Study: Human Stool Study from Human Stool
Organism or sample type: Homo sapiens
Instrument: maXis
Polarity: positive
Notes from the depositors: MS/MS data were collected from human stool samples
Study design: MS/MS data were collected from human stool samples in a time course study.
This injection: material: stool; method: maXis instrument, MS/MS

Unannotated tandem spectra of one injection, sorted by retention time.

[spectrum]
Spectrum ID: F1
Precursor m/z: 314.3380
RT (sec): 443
Peak | M/Z | Abund
1 | 58.0363 | 12
2 | 69.9609 | 11
3 | 81.0187 | 11
4 | 107.0862 | 16
5 | 109.0637 | 13
6 | 129.0665 | 11
7 | 137.0587 | 13
8 | 145.1018 | 19
9 | 147.1131 | 16
10 | 159.1087 | 17
11 | 174.1082 | 12
12 | 174.1792 | 19
13 | 188.1313 | 12
14 | 195.1119 | 16
15 | 212.7989 | 11
16 | 215.0950 | 12
17 | 228.1593 | 10
18 | 314.3370 | 100

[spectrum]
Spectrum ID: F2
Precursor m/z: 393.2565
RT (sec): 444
Peak | M/Z | Abund
1 | 107.0834 | 19
2 | 133.0996 | 11
3 | 143.0834 | 14
4 | 145.0975 | 15
5 | 147.1147 | 15
6 | 159.1140 | 18
7 | 161.1293 | 14
8 | 171.1180 | 13
9 | 187.1448 | 11
10 | 201.1619 | 13
11 | 213.1604 | 16
12 | 215.1764 | 59
13 | 309.2539 | 22
14 | 310.2515 | 10
15 | 327.2648 | 31
16 | 355.2570 | 27
17 | 373.2659 | 10
18 | 393.2558 | 100

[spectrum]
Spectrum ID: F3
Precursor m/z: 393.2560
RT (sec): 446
Peak | M/Z | Abund
1 | 107.0831 | 23
2 | 119.0836 | 23
3 | 121.0990 | 34
4 | 131.0828 | 22
5 | 133.0994 | 18
6 | 145.0988 | 24
7 | 147.1137 | 20
8 | 159.1145 | 21
9 | 161.1298 | 35
10 | 199.1457 | 20
11 | 213.1612 | 37
12 | 215.1763 | 84
13 | 216.1799 | 24
14 | 309.2511 | 39
15 | 327.2635 | 73
16 | 333.2350 | 17
17 | 355.2580 | 39
18 | 393.2556 | 100

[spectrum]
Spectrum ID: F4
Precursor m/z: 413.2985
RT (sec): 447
Peak | M/Z | Abund
1 | 109.1010 | 39
2 | 131.0836 | 37
3 | 133.1005 | 100
4 | 145.0985 | 51
5 | 147.1112 | 57
6 | 159.1155 | 37
7 | 168.1016 | 34
8 | 175.1420 | 40
9 | 199.1464 | 36
10 | 242.1237 | 39
11 | 253.1940 | 43
12 | 255.2036 | 79
13 | 271.2054 | 50
14 | 281.2204 | 33
15 | 282.2263 | 34
16 | 294.2404 | 35
17 | 299.2356 | 49
18 | 396.2867 | 45

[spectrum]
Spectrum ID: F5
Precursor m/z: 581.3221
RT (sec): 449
Peak | M/Z | Abund
1 | 180.1008 | 16
2 | 213.0733 | 12
3 | 214.0940 | 9
4 | 243.0794 | 11
5 | 251.1169 | 9
6 | 255.2055 | 13
7 | 257.1573 | 11
8 | 271.1147 | 11
9 | 273.2181 | 10
10 | 287.1354 | 12
11 | 288.1124 | 15
12 | 289.1277 | 14
13 | 355.1879 | 11
14 | 495.3017 | 11
15 | 510.2278 | 10
16 | 563.3126 | 26
17 | 579.3423 | 18
18 | 581.3242 | 100

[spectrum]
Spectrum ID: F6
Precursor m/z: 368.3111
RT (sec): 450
Peak | M/Z | Abund
1 | 95.0846 | 9
2 | 126.0887 | 6
3 | 134.8307 | 6
4 | 147.1150 | 8
5 | 175.2143 | 6
6 | 198.0997 | 5
7 | 199.1044 | 7
8 | 205.0746 | 8
9 | 243.0839 | 5
10 | 250.2499 | 100
11 | 251.2552 | 18
12 | 260.1180 | 7
13 | 280.1168 | 6
14 | 285.1225 | 5
15 | 301.1574 | 6
16 | 308.0814 | 8
17 | 349.1404 | 6
18 | 350.0943 | 14

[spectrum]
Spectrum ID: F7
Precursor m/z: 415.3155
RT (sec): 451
Peak | M/Z | Abund
1 | 119.0835 | 25
2 | 130.0630 | 100
3 | 147.1142 | 25
4 | 149.1261 | 22
5 | 159.1155 | 35
6 | 161.1275 | 29
7 | 173.1311 | 27
8 | 199.1458 | 25
9 | 213.1626 | 26
10 | 215.1780 | 30
11 | 229.1325 | 34
12 | 255.2063 | 23
13 | 285.1870 | 22
14 | 289.1507 | 59
15 | 294.2388 | 21
16 | 301.1549 | 35
17 | 397.3023 | 23
18 | 413.2619 | 88

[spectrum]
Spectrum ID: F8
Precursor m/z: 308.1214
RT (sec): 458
Peak | M/Z | Abund
1 | 95.0844 | 16
2 | 105.0670 | 14
3 | 107.0854 | 9
4 | 109.0992 | 16
5 | 121.1012 | 9
6 | 122.0700 | 9
7 | 137.0582 | 18
8 | 151.0721 | 100
9 | 152.0753 | 16
10 | 163.0786 | 9
11 | 189.1633 | 11
12 | 191.1068 | 11
13 | 203.1054 | 9
14 | 206.1276 | 9
15 | 209.1178 | 10
16 | 218.1031 | 9
17 | 225.0926 | 10
18 | 227.1455 | 10

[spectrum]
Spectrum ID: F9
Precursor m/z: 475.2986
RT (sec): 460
Peak | M/Z | Abund
1 | 119.0836 | 20
2 | 123.1146 | 16
3 | 135.1169 | 19
4 | 141.0638 | 100
5 | 147.1116 | 25
6 | 149.0938 | 15
7 | 149.1286 | 20
8 | 150.1315 | 15
9 | 151.0740 | 17
10 | 161.0918 | 17
11 | 163.1443 | 20
12 | 170.1081 | 15
13 | 187.1498 | 16
14 | 199.1447 | 20
15 | 201.1630 | 16
16 | 243.1032 | 16
17 | 417.3050 | 26
18 | 475.2991 | 73

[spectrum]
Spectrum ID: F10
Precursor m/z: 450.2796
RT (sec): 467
Peak | M/Z | Abund
1 | 135.1150 | 10
2 | 148.0350 | 8
3 | 157.0979 | 9
4 | 159.1147 | 11
5 | 161.1303 | 19
6 | 162.1336 | 8
7 | 232.1298 | 66
8 | 233.1364 | 14
9 | 250.1405 | 100
10 | 251.1430 | 14
11 | 255.2053 | 17
12 | 273.2154 | 13
13 | 287.1970 | 10
14 | 304.1485 | 15
15 | 305.2043 | 13
16 | 317.2415 | 8
17 | 322.1588 | 9
18 | 413.2585 | 17

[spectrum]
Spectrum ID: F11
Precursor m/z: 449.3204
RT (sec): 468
Peak | M/Z | Abund
1 | 135.1160 | 16
2 | 145.0980 | 16
3 | 157.0975 | 19
4 | 159.1170 | 26
5 | 160.0738 | 16
6 | 175.1412 | 15
7 | 189.1633 | 29
8 | 232.1312 | 87
9 | 250.1408 | 100
10 | 251.1424 | 19
11 | 273.2182 | 28
12 | 281.2206 | 20
13 | 299.2318 | 18
14 | 305.2079 | 64
15 | 317.2410 | 33
16 | 322.1638 | 18
17 | 429.2902 | 20
18 | 449.3231 | 22

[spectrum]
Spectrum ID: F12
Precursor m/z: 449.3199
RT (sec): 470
Peak | M/Z | Abund
1 | 137.0564 | 24
2 | 145.0987 | 23
3 | 159.1153 | 22
4 | 161.1305 | 23
5 | 189.1596 | 37
6 | 232.1295 | 80
7 | 250.1399 | 100
8 | 251.1438 | 22
9 | 264.1562 | 29
10 | 271.2019 | 21
11 | 281.2242 | 45
12 | 287.1950 | 35
13 | 299.2338 | 30
14 | 305.2082 | 83
15 | 306.2129 | 22
16 | 317.2452 | 57
17 | 411.2835 | 24
18 | 449.3199 | 34

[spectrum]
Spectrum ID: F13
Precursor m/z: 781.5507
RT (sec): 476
Peak | M/Z | Abund
1 | 145.0988 | 5
2 | 245.1501 | 5
3 | 247.1636 | 5
4 | 255.1725 | 5
5 | 309.2538 | 59
6 | 310.2571 | 17
7 | 327.2639 | 5
8 | 337.2490 | 30
9 | 338.2526 | 7
10 | 355.2583 | 95
11 | 356.2644 | 27
12 | 373.2692 | 100
13 | 374.2731 | 27
14 | 375.2750 | 5
15 | 389.2224 | 7
16 | 391.2786 | 34
17 | 392.2838 | 10
18 | 393.2581 | 12

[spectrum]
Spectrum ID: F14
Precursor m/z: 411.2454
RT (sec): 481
Peak | M/Z | Abund
1 | 133.0975 | 4
2 | 135.1125 | 4
3 | 145.0998 | 5
4 | 155.0874 | 5
5 | 159.1133 | 5
6 | 169.0964 | 6
7 | 173.1275 | 4
8 | 197.1310 | 7
9 | 200.1498 | 4
10 | 213.1635 | 4
11 | 250.2442 | 4
12 | 251.1773 | 4
13 | 269.1855 | 8
14 | 310.2531 | 5
15 | 339.2245 | 4
16 | 395.2929 | 15
17 | 396.2907 | 4
18 | 411.2451 | 100

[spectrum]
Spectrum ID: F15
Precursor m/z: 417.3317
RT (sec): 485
Peak | M/Z | Abund
1 | 105.0692 | 6
2 | 119.0839 | 34
3 | 120.0881 | 5
4 | 133.0986 | 6
5 | 145.0977 | 10
6 | 147.1144 | 17
7 | 149.1301 | 6
8 | 159.1140 | 14
9 | 161.1305 | 92
10 | 162.1345 | 14
11 | 163.1099 | 6
12 | 173.1310 | 11
13 | 185.1292 | 6
14 | 199.1454 | 5
15 | 255.2073 | 48
16 | 256.2130 | 13
17 | 273.2182 | 100
18 | 274.2211 | 16

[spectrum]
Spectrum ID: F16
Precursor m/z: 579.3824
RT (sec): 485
Peak | M/Z | Abund
1 | 125.0966 | 4
2 | 131.0831 | 4
3 | 135.1143 | 5
4 | 145.1008 | 5
5 | 147.1148 | 14
6 | 149.1306 | 7
7 | 159.1153 | 8
8 | 161.1300 | 31
9 | 162.1326 | 6
10 | 173.1289 | 5
11 | 185.1296 | 4
12 | 255.2074 | 100
13 | 256.2116 | 15
14 | 273.2193 | 24
15 | 274.2215 | 5
16 | 435.2671 | 32
17 | 436.2713 | 9
18 | 579.3808 | 11

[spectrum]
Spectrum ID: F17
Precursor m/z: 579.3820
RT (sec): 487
Peak | M/Z | Abund
1 | 115.0767 | 5
2 | 145.0472 | 9
3 | 145.0984 | 11
4 | 147.1164 | 12
5 | 161.1300 | 23
6 | 173.1297 | 5
7 | 175.1464 | 6
8 | 185.1341 | 5
9 | 253.1942 | 7
10 | 255.2067 | 100
11 | 256.2100 | 27
12 | 273.2177 | 24
13 | 274.2206 | 11
14 | 285.2560 | 6
15 | 435.2672 | 29
16 | 436.2691 | 13
17 | 437.2757 | 5
18 | 579.3814 | 18

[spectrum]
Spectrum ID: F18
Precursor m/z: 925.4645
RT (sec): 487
Peak | M/Z | Abund
1 | 145.0477 | 4
2 | 155.0691 | 4
3 | 399.3182 | 4
4 | 418.3369 | 4
5 | 437.1902 | 20
6 | 438.1923 | 10
7 | 439.3037 | 3
8 | 471.2281 | 4
9 | 472.0960 | 3
10 | 472.2193 | 4
11 | 476.3489 | 4
12 | 513.3558 | 3
13 | 515.2997 | 4
14 | 535.3201 | 3
15 | 537.3188 | 3
16 | 594.5287 | 3
17 | 922.9321 | 4
18 | 925.4653 | 100

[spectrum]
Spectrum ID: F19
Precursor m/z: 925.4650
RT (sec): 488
Peak | M/Z | Abund
1 | 155.0692 | 7
2 | 180.0995 | 4
3 | 205.1080 | 3
4 | 273.2142 | 3
5 | 371.2525 | 3
6 | 411.2484 | 4
7 | 430.2636 | 3
8 | 437.1856 | 10
9 | 438.1920 | 4
10 | 480.2027 | 3
11 | 511.3195 | 4
12 | 515.3671 | 4
13 | 534.2966 | 5
14 | 535.3038 | 4
15 | 537.3060 | 4
16 | 617.2130 | 4
17 | 922.9877 | 3
18 | 925.4636 | 100

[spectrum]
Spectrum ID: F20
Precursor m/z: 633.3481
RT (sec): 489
Peak | M/Z | Abund
1 | 109.0997 | 9
2 | 130.0839 | 20
3 | 131.0827 | 12
4 | 133.0705 | 9
5 | 144.1001 | 11
6 | 145.1005 | 9
7 | 153.0394 | 16
8 | 157.1022 | 10
9 | 164.0318 | 12
10 | 169.1037 | 9
11 | 223.1457 | 11
12 | 242.1326 | 9
13 | 268.1546 | 9
14 | 411.2467 | 13
15 | 412.2495 | 9
16 | 456.3030 | 11
17 | 576.3549 | 10
18 | 633.3483 | 100

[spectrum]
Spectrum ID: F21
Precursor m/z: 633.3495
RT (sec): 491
Peak | M/Z | Abund
1 | 105.0686 | 9
2 | 119.0828 | 9
3 | 130.0846 | 22
4 | 135.1121 | 9
5 | 143.0823 | 15
6 | 144.1025 | 23
7 | 149.1307 | 9
8 | 151.0750 | 9
9 | 157.0937 | 11
10 | 158.1037 | 11
11 | 165.0888 | 9
12 | 171.1143 | 9
13 | 353.1988 | 9
14 | 434.1917 | 13
15 | 463.1933 | 9
16 | 576.3613 | 10
17 | 630.4019 | 9
18 | 633.3500 | 100

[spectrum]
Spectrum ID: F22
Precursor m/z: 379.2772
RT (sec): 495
Peak | M/Z | Abund
1 | 131.0825 | 19
2 | 135.1146 | 29
3 | 147.1158 | 27
4 | 152.0566 | 29
5 | 155.0691 | 26
6 | 159.1183 | 29
7 | 161.0995 | 23
8 | 169.0942 | 34
9 | 183.1157 | 26
10 | 185.1278 | 30
11 | 201.1692 | 20
12 | 209.1235 | 20
13 | 233.0661 | 22
14 | 240.9592 | 23
15 | 313.1121 | 26
16 | 364.2006 | 27
17 | 377.2543 | 53
18 | 379.2783 | 100

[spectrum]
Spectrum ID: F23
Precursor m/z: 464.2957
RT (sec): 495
Peak | M/Z | Abund
1 | 131.0827 | 7
2 | 148.0748 | 6
3 | 149.0931 | 9
4 | 151.0720 | 14
5 | 159.1153 | 7
6 | 161.1222 | 6
7 | 162.0561 | 7
8 | 165.0896 | 22
9 | 166.0904 | 10
10 | 171.1136 | 7
11 | 175.1456 | 7
12 | 271.2016 | 12
13 | 328.2232 | 87
14 | 329.2256 | 24
15 | 346.2327 | 100
16 | 347.2349 | 20
17 | 348.2432 | 15
18 | 448.2975 | 6

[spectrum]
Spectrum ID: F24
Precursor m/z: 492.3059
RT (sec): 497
Peak | M/Z | Abund
1 | 121.0999 | 32
2 | 131.0806 | 19
3 | 149.0923 | 80
4 | 150.1007 | 26
5 | 153.1224 | 19
6 | 159.1136 | 20
7 | 160.0376 | 49
8 | 165.0888 | 100
9 | 166.0914 | 27
10 | 175.1446 | 19
11 | 178.0491 | 37
12 | 187.1484 | 25
13 | 189.1229 | 19
14 | 196.0577 | 54
15 | 205.1193 | 26
16 | 255.2092 | 21
17 | 357.2760 | 20
18 | 472.2933 | 23

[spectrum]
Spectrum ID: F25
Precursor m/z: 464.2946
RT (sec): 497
Peak | M/Z | Abund
1 | 109.0977 | 7
2 | 133.0989 | 8
3 | 145.1004 | 8
4 | 146.0267 | 7
5 | 149.0992 | 8
6 | 151.0716 | 16
7 | 152.0778 | 7
8 | 161.1341 | 7
9 | 163.1446 | 8
10 | 165.0872 | 21
11 | 166.0491 | 7
12 | 253.1947 | 10
13 | 328.2225 | 74
14 | 329.2293 | 16
15 | 346.2327 | 100
16 | 347.2364 | 28
17 | 348.2427 | 10
18 | 350.3011 | 12

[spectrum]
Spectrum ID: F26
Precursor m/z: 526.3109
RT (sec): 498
Peak | M/Z | Abund
1 | 133.0999 | 11
2 | 145.0993 | 22
3 | 147.1148 | 23
4 | 149.1301 | 16
5 | 154.0472 | 11
6 | 161.1304 | 17
7 | 201.1612 | 14
8 | 213.1608 | 13
9 | 215.1740 | 14
10 | 218.0802 | 11
11 | 236.0894 | 15
12 | 245.1476 | 11
13 | 309.2537 | 100
14 | 310.2567 | 26
15 | 337.2472 | 23
16 | 339.2607 | 14
17 | 355.2589 | 35
18 | 492.3027 | 15

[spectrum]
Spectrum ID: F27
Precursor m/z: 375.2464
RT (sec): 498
Peak | M/Z | Abund
1 | 105.0671 | 27
2 | 107.0836 | 55
3 | 119.0831 | 60
4 | 133.0979 | 36
5 | 135.1143 | 47
6 | 145.0982 | 28
7 | 147.1147 | 57
8 | 149.1327 | 27
9 | 161.1304 | 50
10 | 173.1297 | 35
11 | 175.1437 | 45
12 | 189.1597 | 30
13 | 215.1803 | 49
14 | 229.1522 | 24
15 | 247.1653 | 32
16 | 261.1852 | 25
17 | 339.2596 | 41
18 | 357.2747 | 100

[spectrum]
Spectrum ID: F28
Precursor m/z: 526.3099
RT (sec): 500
Peak | M/Z | Abund
1 | 133.0983 | 11
2 | 145.0991 | 36
3 | 149.1299 | 16
4 | 161.1314 | 10
5 | 199.1456 | 17
6 | 201.1599 | 13
7 | 215.1766 | 15
8 | 227.1754 | 12
9 | 245.1501 | 13
10 | 309.2535 | 100
11 | 310.2582 | 28
12 | 319.2376 | 11
13 | 337.2480 | 27
14 | 339.2630 | 11
15 | 355.2596 | 54
16 | 356.2613 | 11
17 | 492.3068 | 14
18 | 526.3138 | 12

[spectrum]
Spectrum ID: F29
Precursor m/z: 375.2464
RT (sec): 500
Peak | M/Z | Abund
1 | 105.0682 | 44
2 | 107.0843 | 42
3 | 119.0833 | 33
4 | 121.0990 | 39
5 | 133.0985 | 47
6 | 135.1142 | 59
7 | 145.0985 | 41
8 | 147.1140 | 73
9 | 149.1301 | 37
10 | 161.1307 | 65
11 | 175.1449 | 47
12 | 201.1605 | 63
13 | 215.1761 | 46
14 | 247.1630 | 34
15 | 261.1815 | 41
16 | 339.2625 | 36
17 | 357.2741 | 100
18 | 358.2777 | 29

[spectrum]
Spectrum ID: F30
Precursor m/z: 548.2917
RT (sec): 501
Peak | M/Z | Abund
1 | 134.0932 | 18
2 | 149.0910 | 20
3 | 154.0478 | 22
4 | 161.0948 | 21
5 | 180.1009 | 22
6 | 183.1215 | 17
7 | 259.1187 | 21
8 | 279.1497 | 17
9 | 357.2727 | 22
10 | 414.2371 | 21
11 | 422.1514 | 18
12 | 492.0692 | 33
13 | 510.0896 | 47
14 | 511.1039 | 21
15 | 528.0944 | 21
16 | 530.0934 | 18
17 | 531.3004 | 22
18 | 548.2919 | 100

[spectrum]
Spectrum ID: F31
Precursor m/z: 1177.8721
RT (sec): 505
Peak | M/Z | Abund
1 | 339.2649 | 6
2 | 357.2758 | 100
3 | 358.2790 | 29
4 | 359.2807 | 4
5 | 375.2858 | 17
6 | 376.2885 | 5
7 | 767.5719 | 3
8 | 785.5839 | 11
9 | 786.5839 | 5

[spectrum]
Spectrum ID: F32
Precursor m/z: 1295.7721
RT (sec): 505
Peak | M/Z | Abund
1 | 127.0369 | 7
2 | 145.0476 | 26
3 | 163.0581 | 55
4 | 164.0610 | 5
5 | 255.2073 | 3
6 | 273.2176 | 18
7 | 274.2216 | 4
8 | 325.1093 | 27
9 | 357.2747 | 11
10 | 375.2861 | 5
11 | 399.3211 | 37
12 | 400.3254 | 9
13 | 417.3323 | 100
14 | 418.3343 | 32
15 | 419.3391 | 4
16 | 435.2678 | 4
17 | 579.3825 | 16
18 | 580.3856 | 6

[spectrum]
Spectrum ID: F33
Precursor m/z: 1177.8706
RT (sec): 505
Peak | M/Z | Abund
1 | 339.2635 | 9
2 | 357.2752 | 100
3 | 358.2777 | 30
4 | 359.2812 | 5
5 | 375.2852 | 18
6 | 376.2858 | 5
7 | 393.2975 | 2
8 | 767.5691 | 2
9 | 785.5858 | 10
10 | 786.5877 | 6

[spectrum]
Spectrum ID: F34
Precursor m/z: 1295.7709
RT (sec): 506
Peak | M/Z | Abund
1 | 127.0364 | 6
2 | 145.0482 | 21
3 | 163.0579 | 71
4 | 255.2081 | 5
5 | 273.2183 | 14
6 | 274.2229 | 4
7 | 285.2496 | 4
8 | 325.1092 | 29
9 | 326.1154 | 4
10 | 357.2727 | 12
11 | 375.2852 | 5
12 | 399.3206 | 32
13 | 400.3256 | 12
14 | 417.3317 | 100
15 | 418.3353 | 31
16 | 419.3368 | 4
17 | 579.3817 | 16
18 | 580.3871 | 5

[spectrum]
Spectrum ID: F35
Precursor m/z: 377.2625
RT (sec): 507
Peak | M/Z | Abund
1 | 105.0684 | 33
2 | 107.0845 | 41
3 | 109.0996 | 31
4 | 119.0831 | 29
5 | 121.0991 | 26
6 | 133.0991 | 34
7 | 135.1152 | 43
8 | 147.1148 | 52
9 | 149.1302 | 46
10 | 159.1139 | 24
11 | 161.1308 | 56
12 | 175.1455 | 25
13 | 187.1443 | 25
14 | 201.1616 | 32
15 | 215.1770 | 46
16 | 357.2741 | 100
17 | 358.2780 | 32
18 | 377.2609 | 54

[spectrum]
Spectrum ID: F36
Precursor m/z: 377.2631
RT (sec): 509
Peak | M/Z | Abund
1 | 105.0687 | 38
2 | 107.0843 | 36
3 | 109.1002 | 23
4 | 119.0839 | 31
5 | 121.0989 | 36
6 | 133.0995 | 35
7 | 135.1153 | 46
8 | 147.1154 | 54
9 | 149.1300 | 33
10 | 161.1304 | 51
11 | 163.1466 | 27
12 | 175.1459 | 54
13 | 201.1617 | 39
14 | 215.1782 | 37
15 | 247.1658 | 26
16 | 357.2747 | 100
17 | 358.2781 | 43
18 | 377.2619 | 48

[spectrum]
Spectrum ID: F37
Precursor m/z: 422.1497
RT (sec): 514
Peak | M/Z | Abund
1 | 149.0926 | 7
2 | 151.0736 | 17
3 | 161.1233 | 6
4 | 177.0883 | 8
5 | 189.1268 | 6
6 | 191.1046 | 16
7 | 192.1047 | 6
8 | 205.1199 | 14
9 | 215.0987 | 6
10 | 242.1068 | 11
11 | 256.1197 | 13
12 | 256.2074 | 6
13 | 270.1373 | 100
14 | 271.1408 | 25
15 | 284.1507 | 19
16 | 342.1562 | 14
17 | 344.1751 | 6
18 | 422.1479 | 45

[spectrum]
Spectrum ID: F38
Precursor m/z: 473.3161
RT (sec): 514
Peak | M/Z | Abund
1 | 133.0982 | 14
2 | 134.1050 | 12
3 | 145.1014 | 16
4 | 149.0943 | 12
5 | 161.1288 | 11
6 | 165.0876 | 18
7 | 178.0485 | 11
8 | 189.1222 | 10
9 | 189.1599 | 15
10 | 196.0577 | 20
11 | 201.1639 | 14
12 | 203.1754 | 12
13 | 272.0663 | 11
14 | 381.0668 | 10
15 | 415.2763 | 24
16 | 423.0757 | 21
17 | 471.3004 | 11
18 | 473.3150 | 100

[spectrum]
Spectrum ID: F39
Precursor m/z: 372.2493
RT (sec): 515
Peak | M/Z | Abund
1 | 105.0687 | 48
2 | 107.0851 | 34
3 | 109.0990 | 33
4 | 119.0843 | 51
5 | 121.0993 | 31
6 | 133.0996 | 54
7 | 135.1161 | 75
8 | 147.1146 | 50
9 | 149.1320 | 36
10 | 159.1150 | 49
11 | 161.1292 | 70
12 | 175.1463 | 37
13 | 187.1477 | 37
14 | 201.1589 | 39
15 | 261.1801 | 39
16 | 339.2627 | 31
17 | 355.2580 | 58
18 | 357.2754 | 100

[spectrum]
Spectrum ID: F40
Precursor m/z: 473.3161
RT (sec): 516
Peak | M/Z | Abund
1 | 95.0875 | 12
2 | 119.0836 | 11
3 | 122.1043 | 13
4 | 137.0439 | 14
5 | 143.0830 | 10
6 | 145.0979 | 13
7 | 149.1310 | 13
8 | 161.1329 | 12
9 | 165.0900 | 14
10 | 173.1297 | 11
11 | 178.0482 | 14
12 | 189.1581 | 14
13 | 196.0574 | 40
14 | 247.1631 | 14
15 | 415.2779 | 15
16 | 423.0751 | 28
17 | 471.2973 | 14
18 | 473.3182 | 100

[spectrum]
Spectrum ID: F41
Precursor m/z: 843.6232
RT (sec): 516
Peak | M/Z | Abund
1 | 213.1622 | 5
2 | 287.1961 | 5
3 | 289.2160 | 5
4 | 357.2730 | 23
5 | 372.2484 | 10
6 | 373.2551 | 6
7 | 377.2593 | 6
8 | 379.2910 | 5
9 | 397.3046 | 100
10 | 398.3070 | 33
11 | 399.3137 | 6
12 | 413.2990 | 8
13 | 415.3156 | 47
14 | 416.3151 | 16
15 | 417.3256 | 9
16 | 448.2526 | 4
17 | 487.3385 | 5
18 | 491.3078 | 5

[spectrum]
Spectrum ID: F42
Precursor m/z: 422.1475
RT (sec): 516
Peak | M/Z | Abund
1 | 95.0831 | 8
2 | 149.0951 | 12
3 | 151.0752 | 15
4 | 177.0942 | 9
5 | 191.1048 | 19
6 | 192.1040 | 9
7 | 201.0778 | 7
8 | 205.1211 | 6
9 | 242.1089 | 8
10 | 256.1242 | 11
11 | 268.1235 | 7
12 | 270.1360 | 100
13 | 271.1372 | 16
14 | 284.1519 | 19
15 | 342.1580 | 14
16 | 343.1690 | 7
17 | 344.1686 | 21
18 | 422.1475 | 39

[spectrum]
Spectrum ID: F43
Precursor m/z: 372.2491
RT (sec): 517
Peak | M/Z | Abund
1 | 107.0839 | 44
2 | 119.0837 | 40
3 | 121.0996 | 38
4 | 133.0983 | 53
5 | 135.1167 | 65
6 | 145.0977 | 45
7 | 147.1146 | 64
8 | 149.1304 | 47
9 | 159.1136 | 50
10 | 161.1298 | 55
11 | 173.1314 | 37
12 | 175.1468 | 64
13 | 187.1446 | 49
14 | 215.1775 | 47
15 | 247.1672 | 50
16 | 337.2504 | 37
17 | 355.2572 | 38
18 | 357.2755 | 100

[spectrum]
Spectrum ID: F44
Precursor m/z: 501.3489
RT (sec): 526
Peak | M/Z | Abund
1 | 95.0855 | 10
2 | 109.1001 | 14
3 | 123.1148 | 12
4 | 133.0959 | 15
5 | 145.0972 | 13
6 | 155.0742 | 10
7 | 159.1182 | 12
8 | 175.1450 | 12
9 | 180.0996 | 12
10 | 189.1250 | 12
11 | 201.1581 | 11
12 | 283.1673 | 11
13 | 424.2409 | 25
14 | 425.2527 | 24
15 | 484.2654 | 13
16 | 485.3604 | 10
17 | 499.3244 | 24
18 | 501.3492 | 100

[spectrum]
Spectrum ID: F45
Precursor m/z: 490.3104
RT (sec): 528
Peak | M/Z | Abund
1 | 135.1154 | 7
2 | 148.0380 | 8
3 | 165.0888 | 9
4 | 166.0468 | 9
5 | 174.0531 | 5
6 | 176.0667 | 6
7 | 178.0497 | 5
8 | 196.0576 | 8
9 | 242.1158 | 15
10 | 243.1216 | 7
11 | 256.1653 | 5
12 | 258.1464 | 7
13 | 260.1220 | 6
14 | 354.2373 | 36
15 | 355.2421 | 7
16 | 372.2487 | 100
17 | 373.2535 | 25
18 | 472.2918 | 9

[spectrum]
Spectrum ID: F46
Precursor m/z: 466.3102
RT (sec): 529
Peak | M/Z | Abund
1 | 109.0989 | 2
2 | 123.0782 | 2
3 | 136.0359 | 2
4 | 148.0361 | 7
5 | 151.0738 | 5
6 | 159.1155 | 2
7 | 175.1467 | 2
8 | 189.1616 | 3
9 | 191.1020 | 5
10 | 205.1177 | 2
11 | 219.1341 | 3
12 | 233.1526 | 3
13 | 330.2379 | 61
14 | 331.2415 | 14
15 | 332.2431 | 3
16 | 348.2487 | 100
17 | 349.2520 | 20
18 | 350.2568 | 3

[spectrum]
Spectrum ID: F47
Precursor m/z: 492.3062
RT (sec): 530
Peak | M/Z | Abund
1 | 136.0366 | 12
2 | 148.0382 | 13
3 | 149.1290 | 14
4 | 165.0881 | 47
5 | 166.0470 | 18
6 | 177.1241 | 10
7 | 178.0493 | 13
8 | 179.0669 | 15
9 | 196.0600 | 18
10 | 205.1192 | 15
11 | 242.1120 | 19
12 | 243.1703 | 10
13 | 255.2188 | 11
14 | 256.1666 | 11
15 | 354.2393 | 47
16 | 355.2390 | 20
17 | 372.2490 | 100
18 | 373.2521 | 24

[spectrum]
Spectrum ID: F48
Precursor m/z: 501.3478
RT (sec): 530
Peak | M/Z | Abund
1 | 95.0851 | 13
2 | 104.1080 | 14
3 | 111.0970 | 11
4 | 145.0991 | 13
5 | 145.1248 | 11
6 | 149.0900 | 18
7 | 152.1105 | 11
8 | 185.1305 | 12
9 | 187.1435 | 16
10 | 209.1222 | 12
11 | 279.2010 | 11
12 | 349.2024 | 12
13 | 406.2286 | 24
14 | 424.2435 | 15
15 | 432.1331 | 11
16 | 498.3496 | 11
17 | 499.3325 | 17
18 | 501.3490 | 100

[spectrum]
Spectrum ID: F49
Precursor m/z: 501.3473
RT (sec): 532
Peak | M/Z | Abund
1 | 119.0841 | 12
2 | 121.1006 | 19
3 | 123.0779 | 10
4 | 133.0638 | 8
5 | 133.0968 | 8
6 | 178.0726 | 8
7 | 204.0893 | 9
8 | 237.1528 | 10
9 | 259.1766 | 10
10 | 279.1725 | 8
11 | 311.2298 | 10
12 | 337.2715 | 10
13 | 406.2340 | 13
14 | 424.2423 | 12
15 | 481.3286 | 14
16 | 486.2678 | 8
17 | 499.3417 | 16
18 | 501.3471 | 100

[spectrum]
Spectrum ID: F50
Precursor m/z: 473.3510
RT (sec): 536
Peak | M/Z | Abund
1 | 135.1141 | 64
2 | 147.1148 | 52
3 | 159.1133 | 44
4 | 160.0360 | 40
5 | 165.0883 | 89
6 | 175.1418 | 55
7 | 178.0489 | 65
8 | 188.1501 | 54
9 | 189.1597 | 40
10 | 191.1768 | 100
11 | 196.0571 | 96
12 | 201.1594 | 94
13 | 205.1585 | 62
14 | 219.1702 | 56
15 | 220.1695 | 40
16 | 245.1863 | 37
17 | 437.3422 | 36
18 | 455.3459 | 42

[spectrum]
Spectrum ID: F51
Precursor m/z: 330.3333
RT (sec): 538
Peak | M/Z | Abund
1 | 107.0841 | 19
2 | 108.0883 | 20
3 | 119.0814 | 22
4 | 149.1355 | 20
5 | 177.1325 | 19
6 | 200.0804 | 33
7 | 202.0954 | 31
8 | 203.1064 | 26
9 | 208.0961 | 31
10 | 208.2074 | 42
11 | 215.1036 | 51
12 | 227.1758 | 27
13 | 267.1687 | 24
14 | 271.1379 | 20
15 | 285.1826 | 34
16 | 311.6654 | 22
17 | 312.3200 | 20
18 | 330.3320 | 100

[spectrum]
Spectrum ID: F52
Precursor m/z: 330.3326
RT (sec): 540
Peak | M/Z | Abund
1 | 106.0876 | 29
2 | 126.0731 | 17
3 | 131.0441 | 17
4 | 137.1335 | 20
5 | 159.0927 | 18
6 | 159.1138 | 30
7 | 161.0568 | 20
8 | 165.0928 | 18
9 | 185.0887 | 19
10 | 197.0873 | 21
11 | 199.1307 | 17
12 | 208.2036 | 22
13 | 211.1234 | 21
14 | 229.1177 | 19
15 | 238.0494 | 18
16 | 285.1851 | 18
17 | 328.2180 | 22
18 | 330.3318 | 100

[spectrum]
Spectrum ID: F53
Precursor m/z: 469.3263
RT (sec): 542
Peak | M/Z | Abund
1 | 107.0842 | 20
2 | 134.0612 | 24
3 | 143.0706 | 22
4 | 149.0914 | 28
5 | 159.1144 | 19
6 | 160.0381 | 20
7 | 178.0495 | 33
8 | 190.0698 | 37
9 | 191.1070 | 18
10 | 191.1721 | 18
11 | 196.0587 | 100
12 | 233.1517 | 36
13 | 330.2387 | 74
14 | 331.2453 | 38
15 | 348.2497 | 70
16 | 349.2510 | 38
17 | 412.2766 | 19
18 | 454.2840 | 30

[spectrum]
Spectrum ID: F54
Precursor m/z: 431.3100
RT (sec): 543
Peak | M/Z | Abund
1 | 109.1004 | 34
2 | 131.0849 | 35
3 | 145.0986 | 31
4 | 149.0952 | 100
5 | 150.0958 | 33
6 | 157.1022 | 40
7 | 159.1136 | 48
8 | 161.1287 | 38
9 | 165.0900 | 67
10 | 171.1131 | 39
11 | 175.1095 | 74
12 | 189.1264 | 31
13 | 255.2078 | 32
14 | 267.1566 | 36
15 | 273.2188 | 46
16 | 285.1783 | 31
17 | 289.2078 | 69
18 | 411.2899 | 54

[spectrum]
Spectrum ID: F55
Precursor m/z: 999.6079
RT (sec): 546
Peak | M/Z | Abund
1 | 163.1458 | 18
2 | 173.1291 | 21
3 | 175.1462 | 18
4 | 185.1299 | 21
5 | 187.1460 | 27
6 | 191.1409 | 17
7 | 201.1609 | 45
8 | 235.1308 | 51
9 | 236.1346 | 20
10 | 391.2928 | 36
11 | 419.2926 | 23
12 | 435.2841 | 19
13 | 437.3004 | 100
14 | 438.3018 | 40
15 | 439.3143 | 17
16 | 453.2943 | 29
17 | 455.3101 | 28
18 | 481.2898 | 24

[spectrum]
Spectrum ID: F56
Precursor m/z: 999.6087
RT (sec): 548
Peak | M/Z | Abund
1 | 173.1308 | 17
2 | 187.1449 | 32
3 | 189.1606 | 26
4 | 201.1618 | 34
5 | 203.1776 | 24
6 | 217.1576 | 14
7 | 235.1296 | 47
8 | 391.2963 | 28
9 | 409.3042 | 24
10 | 419.2860 | 26
11 | 435.2870 | 15
12 | 437.2996 | 100
13 | 438.3026 | 24
14 | 453.2928 | 18
15 | 455.3144 | 28
16 | 465.2930 | 16
17 | 481.2938 | 31
18 | 482.2945 | 15

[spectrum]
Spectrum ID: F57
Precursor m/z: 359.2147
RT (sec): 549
Peak | M/Z | Abund
1 | 82.8847 | 14
2 | 91.0527 | 14
3 | 105.0348 | 13
4 | 129.0881 | 13
5 | 135.0383 | 14
6 | 149.0251 | 13
7 | 149.0906 | 19
8 | 173.1284 | 14
9 | 174.1109 | 14
10 | 177.1638 | 23
11 | 210.1191 | 14
12 | 228.1109 | 13
13 | 252.1193 | 13
14 | 267.1614 | 22
15 | 301.3605 | 14
16 | 357.2002 | 16
17 | 357.2578 | 46
18 | 359.2153 | 100

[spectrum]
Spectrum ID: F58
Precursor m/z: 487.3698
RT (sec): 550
Peak | M/Z | Abund
1 | 105.0674 | 5
2 | 107.0472 | 5
3 | 109.0961 | 7
4 | 133.0950 | 5
5 | 143.0810 | 6
6 | 149.1356 | 5
7 | 178.0473 | 10
8 | 187.1444 | 5
9 | 189.1219 | 6
10 | 196.0583 | 9
11 | 219.1284 | 4
12 | 246.1572 | 5
13 | 289.2043 | 4
14 | 444.2598 | 5
15 | 472.2968 | 10
16 | 478.8027 | 4
17 | 485.3080 | 6
18 | 487.3695 | 100

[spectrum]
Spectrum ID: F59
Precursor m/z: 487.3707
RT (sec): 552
Peak | M/Z | Abund
1 | 107.0808 | 5
2 | 109.0982 | 5
3 | 133.0990 | 7
4 | 145.1062 | 3
5 | 146.1178 | 3
6 | 161.1307 | 5
7 | 165.1256 | 3
8 | 178.0396 | 3
9 | 185.1305 | 3
10 | 196.0550 | 3
11 | 219.1375 | 3
12 | 246.1082 | 4
13 | 372.2468 | 5
14 | 463.1315 | 3
15 | 472.2896 | 3
16 | 484.2596 | 3
17 | 485.3260 | 6
18 | 487.3700 | 100

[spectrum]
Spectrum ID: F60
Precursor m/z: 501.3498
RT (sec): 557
Peak | M/Z | Abund
1 | 133.0994 | 15
2 | 141.0685 | 12
3 | 147.1120 | 13
4 | 163.1436 | 11
5 | 189.1606 | 13
6 | 191.0737 | 13
7 | 207.1306 | 10
8 | 222.1464 | 13
9 | 255.2095 | 10
10 | 337.2691 | 11
11 | 351.2245 | 10
12 | 399.2839 | 12
13 | 415.3185 | 14
14 | 426.2572 | 16
15 | 485.3291 | 15
16 | 498.3603 | 12
17 | 499.3665 | 66
18 | 501.3535 | 100

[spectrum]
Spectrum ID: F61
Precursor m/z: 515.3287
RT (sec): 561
Peak | M/Z | Abund
1 | 143.0206 | 5
2 | 177.1590 | 7
3 | 221.1196 | 5
4 | 229.1934 | 6
5 | 255.2116 | 4
6 | 277.1704 | 7
7 | 280.3065 | 4
8 | 291.2403 | 5
9 | 417.7031 | 5
10 | 479.3030 | 5
11 | 489.8362 | 4
12 | 497.3164 | 31
13 | 497.3742 | 9
14 | 497.4279 | 5
15 | 498.3220 | 20
16 | 499.3255 | 5
17 | 513.3465 | 7
18 | 515.3284 | 100

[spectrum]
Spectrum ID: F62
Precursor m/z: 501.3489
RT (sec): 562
Peak | M/Z | Abund
1 | 124.0856 | 7
2 | 147.0819 | 5
3 | 153.0856 | 5
4 | 171.0739 | 5
5 | 175.1387 | 5
6 | 189.1262 | 5
7 | 204.0838 | 5
8 | 256.0923 | 8
9 | 259.0856 | 6
10 | 267.2136 | 6
11 | 274.1045 | 7
12 | 337.2630 | 9
13 | 352.1921 | 5
14 | 368.2170 | 9
15 | 469.3626 | 6
16 | 498.3255 | 9
17 | 499.3725 | 35
18 | 501.3491 | 100

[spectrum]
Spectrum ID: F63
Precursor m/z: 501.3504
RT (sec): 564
Peak | M/Z | Abund
1 | 125.0640 | 3
2 | 145.0972 | 4
3 | 147.1163 | 4
4 | 166.0484 | 4
5 | 191.0999 | 3
6 | 195.0647 | 3
7 | 227.1291 | 4
8 | 232.1186 | 3
9 | 235.1265 | 3
10 | 258.1148 | 4
11 | 274.1013 | 5
12 | 297.1693 | 4
13 | 320.1689 | 4
14 | 337.2637 | 4
15 | 368.2191 | 6
16 | 415.3077 | 4
17 | 499.3699 | 14
18 | 501.3512 | 100

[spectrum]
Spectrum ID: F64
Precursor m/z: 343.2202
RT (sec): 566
Peak | M/Z | Abund
1 | 67.9324 | 11
2 | 77.9441 | 15
3 | 95.0842 | 12
4 | 105.0552 | 18
5 | 106.0682 | 12
6 | 107.0819 | 21
7 | 120.0926 | 14
8 | 121.0967 | 14
9 | 147.1152 | 20
10 | 159.1149 | 12
11 | 161.1297 | 17
12 | 219.0403 | 13
13 | 226.2211 | 12
14 | 227.1722 | 14
15 | 229.1585 | 12
16 | 234.0452 | 12
17 | 277.2195 | 12
18 | 343.2162 | 100

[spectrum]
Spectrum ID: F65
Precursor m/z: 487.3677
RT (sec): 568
Peak | M/Z | Abund
1 | 104.1080 | 9
2 | 121.1011 | 10
3 | 135.1148 | 10
4 | 148.1262 | 10
5 | 159.1089 | 9
6 | 171.1135 | 11
7 | 177.1630 | 42
8 | 178.1629 | 22
9 | 187.1431 | 16
10 | 188.1557 | 10
11 | 203.1807 | 11
12 | 247.1637 | 17
13 | 248.1707 | 13
14 | 263.0646 | 12
15 | 272.1561 | 11
16 | 372.2569 | 9
17 | 485.3610 | 38
18 | 487.3667 | 100

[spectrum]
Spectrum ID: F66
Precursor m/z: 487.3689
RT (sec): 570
Peak | M/Z | Abund
1 | 159.1141 | 16
2 | 161.1264 | 13
3 | 163.1074 | 15
4 | 165.0886 | 18
5 | 173.1283 | 12
6 | 177.1644 | 36
7 | 187.1453 | 27
8 | 189.1613 | 13
9 | 215.1749 | 16
10 | 233.1486 | 13
11 | 247.1654 | 12
12 | 297.2137 | 15
13 | 313.2786 | 12
14 | 354.2466 | 15
15 | 370.2321 | 18
16 | 379.2645 | 12
17 | 485.3535 | 78
18 | 487.3685 | 100

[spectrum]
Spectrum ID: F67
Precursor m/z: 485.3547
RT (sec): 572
Peak | M/Z | Abund
1 | 109.1004 | 12
2 | 110.0624 | 16
3 | 135.1143 | 14
4 | 161.1295 | 9
5 | 163.1116 | 11
6 | 166.0646 | 12
7 | 177.1631 | 10
8 | 187.1434 | 22
9 | 188.1543 | 10
10 | 189.1632 | 13
11 | 247.1660 | 10
12 | 291.2129 | 8
13 | 297.2482 | 9
14 | 448.3250 | 13
15 | 452.2695 | 9
16 | 470.2776 | 8
17 | 483.3299 | 9
18 | 485.3518 | 100

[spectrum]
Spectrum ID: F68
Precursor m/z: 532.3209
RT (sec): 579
Peak | M/Z | Abund
1 | 93.0697 | 8
2 | 135.0793 | 7
3 | 135.1102 | 7
4 | 136.0370 | 10
5 | 147.1150 | 9
6 | 171.1103 | 7
7 | 174.0571 | 7
8 | 192.0642 | 8
9 | 242.1127 | 24
10 | 273.1675 | 7
11 | 354.2388 | 32
12 | 355.2334 | 9
13 | 372.2486 | 100
14 | 373.2529 | 25
15 | 463.3593 | 7
16 | 470.2479 | 7
17 | 529.3306 | 6
18 | 530.3355 | 6

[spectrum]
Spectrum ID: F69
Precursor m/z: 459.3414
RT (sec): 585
Peak | M/Z | Abund
1 | 97.9668 | 6
2 | 105.0714 | 10
3 | 107.0857 | 8
4 | 119.0812 | 7
5 | 133.0993 | 13
6 | 136.0764 | 9
7 | 145.0942 | 9
8 | 149.0936 | 100
9 | 150.0967 | 31
10 | 159.1157 | 10
11 | 161.1335 | 6
12 | 163.1439 | 7
13 | 165.0887 | 19
14 | 201.1649 | 7
15 | 205.0503 | 7
16 | 205.1172 | 8
17 | 227.1713 | 6
18 | 457.3228 | 16

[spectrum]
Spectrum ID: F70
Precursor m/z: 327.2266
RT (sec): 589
Peak | M/Z | Abund
1 | 105.0779 | 13
2 | 107.0842 | 16
3 | 109.1002 | 40
4 | 117.0659 | 13
5 | 121.1023 | 25
6 | 123.1139 | 20
7 | 125.0619 | 14
8 | 133.1032 | 14
9 | 135.1149 | 19
10 | 137.0939 | 14
11 | 146.1061 | 15
12 | 149.1302 | 18
13 | 151.1134 | 23
14 | 151.1444 | 19
15 | 159.1153 | 19
16 | 189.1589 | 25
17 | 289.1309 | 18
18 | 327.2256 | 100

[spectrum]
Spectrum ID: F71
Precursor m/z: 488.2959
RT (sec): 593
Peak | M/Z | Abund
1 | 123.1133 | 13
2 | 148.0374 | 25
3 | 149.1265 | 13
4 | 154.0465 | 14
5 | 162.1353 | 18
6 | 165.0865 | 14
7 | 166.0475 | 23
8 | 167.0503 | 13
9 | 174.0504 | 16
10 | 352.2212 | 49
11 | 353.2273 | 26
12 | 370.2331 | 88
13 | 371.2338 | 21
14 | 388.2450 | 100
15 | 389.2421 | 44
16 | 470.2759 | 16
17 | 485.3213 | 17
18 | 486.3156 | 14

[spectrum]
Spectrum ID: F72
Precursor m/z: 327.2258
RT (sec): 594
Peak | M/Z | Abund
1 | 95.0829 | 12
2 | 107.0855 | 27
3 | 109.1024 | 13
4 | 123.1148 | 27
5 | 129.0684 | 13
6 | 145.0970 | 22
7 | 169.0416 | 12
8 | 171.0634 | 14
9 | 175.1458 | 13
10 | 176.0941 | 13
11 | 181.0593 | 13
12 | 219.1877 | 12
13 | 221.2082 | 13
14 | 226.1908 | 15
15 | 242.0807 | 13
16 | 267.1460 | 13
17 | 325.2021 | 12
18 | 327.2270 | 100

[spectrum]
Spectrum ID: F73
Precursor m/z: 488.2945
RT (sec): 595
Peak | M/Z | Abund
1 | 136.0390 | 24
2 | 148.0365 | 20
3 | 153.0410 | 33
4 | 154.0502 | 19
5 | 161.1306 | 25
6 | 164.0370 | 21
7 | 166.0502 | 62
8 | 189.1650 | 20
9 | 197.0798 | 20
10 | 215.1730 | 20
11 | 352.2229 | 92
12 | 353.2242 | 21
13 | 370.2334 | 62
14 | 371.2353 | 27
15 | 388.2435 | 100
16 | 389.2467 | 41
17 | 485.3479 | 22
18 | 486.2913 | 26

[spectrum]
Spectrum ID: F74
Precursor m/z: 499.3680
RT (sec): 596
Peak | M/Z | Abund
1 | 121.1019 | 10
2 | 123.0780 | 7
3 | 144.0709 | 8
4 | 228.1097 | 7
5 | 273.1181 | 8
6 | 301.1436 | 8
7 | 343.1432 | 9
8 | 361.1638 | 8
9 | 415.2466 | 8
10 | 416.2612 | 13
11 | 433.2541 | 17
12 | 451.2650 | 12
13 | 469.3655 | 21
14 | 470.3655 | 11
15 | 481.3298 | 9
16 | 497.1840 | 10
17 | 497.3589 | 31
18 | 499.3654 | 100
